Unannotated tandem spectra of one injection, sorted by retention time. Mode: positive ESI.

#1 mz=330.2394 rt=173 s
m/z (Th)     Relative
=========================
135.0472     2
189.0450     4
189.0817     3
191.0609     6
203.0612     14
204.0693     19
205.0762     16
216.0692     1
217.0801     4
217.1125     2
218.0832     3
219.0919     3
227.1030     3
229.0753     2
230.0849     2
231.0562     18
231.0920     16
232.0606     2
232.0944     3
245.1083     100
246.1107     9
268.1444     11
286.1359     4
288.1507     70
289.1003     2
289.1541     9
314.1305     36
315.1319     4

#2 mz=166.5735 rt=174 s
m/z (Th)     Relative
=========================
84.9592      23
128.0480     41
129.0419     20
133.0281     22
134.0392     27
134.0586     30
135.0471     59
136.0549     84
148.0551     96
155.0596     71
161.0264     52
163.0648     100

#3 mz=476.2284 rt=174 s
m/z (Th)     Relative
=========================
70.0676      2
86.0977      2
145.0262     4
177.0550     11
221.0805     100
222.0814     12
223.0942     2
229.1545     2
417.1585     8
476.2313     3

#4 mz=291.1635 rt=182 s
m/z (Th)     Relative
=========================
97.0748      6
98.0582      18
114.1031     19
119.0475     6
131.1274     34
147.0455     7
157.1078     29
174.0684     5
189.0533     6
194.0692     6
201.0540     8
207.0779     16
217.0559     5
234.0688     8
235.0747     35
236.0830     6
250.0611     7
252.0784     7
253.0857     11
262.0649     9
263.0692     25
265.0860     9
267.0985     15
268.1039     6
277.0873     17
278.0570     100
279.0670     13
280.0683     7

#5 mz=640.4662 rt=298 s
m/z (Th)     Relative
=========================
103.1221     7
120.0796     10
250.1942     12
337.2529     6
582.0190     6
587.4501     5
602.0242     5
604.4489     15
605.4477     8
622.4554     17
623.4677     11
640.4703     100

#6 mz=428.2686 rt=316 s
m/z (Th)     Relative
=========================
119.0866     3
121.0989     4
145.1014     6
147.1156     8
157.1014     3
159.1182     6
161.1297     3
185.1309     3
199.1467     9
213.1634     10
227.1415     3
227.1796     8
241.2000     4
245.1539     9
247.1691     7
254.2022     4
255.2114     4
261.1868     3
337.2542     3
338.2562     3
355.2632     100
356.2646     30
357.2698     3
373.2748     7
393.2072     5
411.2192     20
412.2202     4
413.3057     9

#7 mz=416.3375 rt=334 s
m/z (Th)     Relative
=========================
85.0287      30
144.1053     5
237.2242     10
339.2555     25
413.2677     6
414.3202     7
416.3365     100

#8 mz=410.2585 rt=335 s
m/z (Th)     Relative
=========================
85.0293      8
135.1153     8
143.0863     7
145.1011     18
147.1174     15
159.1145     21
181.1219     9
193.1205     8
199.1480     12
213.1633     15
227.1487     8
241.1967     9
247.1705     8
283.1179     11
319.2391     14
337.2535     38
338.2570     14
355.2243     8
355.2622     100
356.2649     21
373.2708     19

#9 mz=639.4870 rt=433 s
m/z (Th)     Relative
=========================
132.1024     4
321.2113     15
322.2119     6
339.2207     71
340.2221     17
357.2320     100
358.2344     31
375.2417     43
376.2459     5
639.4896     27

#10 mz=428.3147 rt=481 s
m/z (Th)     Relative
=========================
120.0799     100
121.0826     11
166.0846     46
167.0886     5

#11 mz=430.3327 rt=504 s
m/z (Th)     Relative
=========================
95.0839      3
103.0531     4
120.0531     3
120.0799     100
121.0827     13
166.0865     48

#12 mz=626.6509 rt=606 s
m/z (Th)     Relative
=========================
190.9016     8
331.9517     3
393.9680     3
413.9802     3
414.9854     3
456.9858     3
475.9918     3
477.0077     3
477.9986     5
478.9904     7
540.0065     8
541.0049     17
542.0018     7
559.0120     4
560.0171     4
622.0241     6
623.0322     100
624.0358     69
625.0327     5

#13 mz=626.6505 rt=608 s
m/z (Th)     Relative
=========================
190.9017     12
245.9327     4
291.9342     3
331.9546     3
351.9594     4
394.9736     4
416.9708     4
456.9861     3
477.9879     6
478.9944     6
540.0118     4
541.0060     13
542.0068     9
558.0146     3
559.0184     5
622.0286     3
623.0313     100
624.0344     83
625.0353     8

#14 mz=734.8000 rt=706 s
m/z (Th)     Relative
=========================
90.9762      12
158.9639     39
226.9511     100
227.9510     5
292.9698     4
294.9382     9
362.9304     9
430.9130     6

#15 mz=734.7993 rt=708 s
m/z (Th)     Relative
=========================
90.9765      6
158.9635     48
159.9685     5
226.9516     100
227.9525     4
294.9369     9
362.9246     13
430.9120     5

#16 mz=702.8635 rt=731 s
m/z (Th)     Relative
=========================
90.9762      11
158.9638     29
226.9511     100
227.9547     3
294.9375     8
362.9261     12
430.9127     3

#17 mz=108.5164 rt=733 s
m/z (Th)     Relative
=========================
57.9360      100
88.0051      25
97.0092      56
101.9477     37
102.9460     14
106.0133     20

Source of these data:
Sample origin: Homo sapiens
MS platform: impact
Clinical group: ulcerative colitis
Material: feces
Treatment: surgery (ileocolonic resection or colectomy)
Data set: SEED Grants - IBD Fecal
Tags: GNPS, IBD, Fecal, Metabolomics
